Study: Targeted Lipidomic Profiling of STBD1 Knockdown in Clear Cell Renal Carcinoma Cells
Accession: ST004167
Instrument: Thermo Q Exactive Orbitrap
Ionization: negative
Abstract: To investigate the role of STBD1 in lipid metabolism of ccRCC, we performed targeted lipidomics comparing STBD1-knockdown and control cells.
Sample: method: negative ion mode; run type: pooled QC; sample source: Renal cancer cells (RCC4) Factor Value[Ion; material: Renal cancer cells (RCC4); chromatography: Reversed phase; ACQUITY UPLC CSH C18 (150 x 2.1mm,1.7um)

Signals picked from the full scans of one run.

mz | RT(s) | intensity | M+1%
522.8373 | 232 | 2.0e4 | -
240.9286 | 232 | 1.9e4 | -
312.8855 | 232 | 1.9e4 | -
636.8264 | 232 | 1.7e4 | -
257.2124 | 232 | 1.5e4 | -
242.9434 | 234 | 1.7e5 | -
310.9314 | 234 | 1.4e5 | -
430.1139 | 234 | 1.3e5 | -
588.8984 | 234 | 1.2e5 | -
304.9145 | 234 | 8.0e4 | -
371.9012 | 234 | 7.6e4 | -
464.8791 | 234 | 7.2e4 | -
322.9142 | 234 | 7.1e4 | -
221.1545 | 234 | 6.8e4 | -
325.2176 | 234 | 5.7e4 | -
598.8547 | 234 | 5.6e4 | -
530.8667 | 234 | 5.1e4 | -
398.8867 | 234 | 4.8e4 | -
219.8452 | 234 | 4.8e4 | -
294.9529 | 234 | 4.4e4 | -
226.9659 | 234 | 4.3e4 | -
526.8496 | 234 | 4.2e4 | -
507.8764 | 234 | 4.2e4 | -
365.8877 | 234 | 3.9e4 | -
492.1951 | 234 | 3.9e4 | -
427.8591 | 234 | 3.6e4 | -
443.8658 | 234 | 3.6e4 | -
384.8852 | 234 | 3.4e4 | -
594.8383 | 234 | 3.4e4 | -
248.9095 | 234 | 3.2e4 | -
248.9867 | 234 | 3.2e4 | -
646.8573 | 234 | 2.9e4 | -
430.9278 | 234 | 2.8e4 | -
714.8437 | 234 | 2.8e4 | -
384.8626 | 234 | 2.8e4 | -
563.8339 | 234 | 2.8e4 | -
602.8495 | 234 | 2.7e4 | -
592.8379 | 234 | 2.7e4 | -
339.2332 | 234 | 2.7e4 | -
260.9164 | 234 | 2.7e4 | -
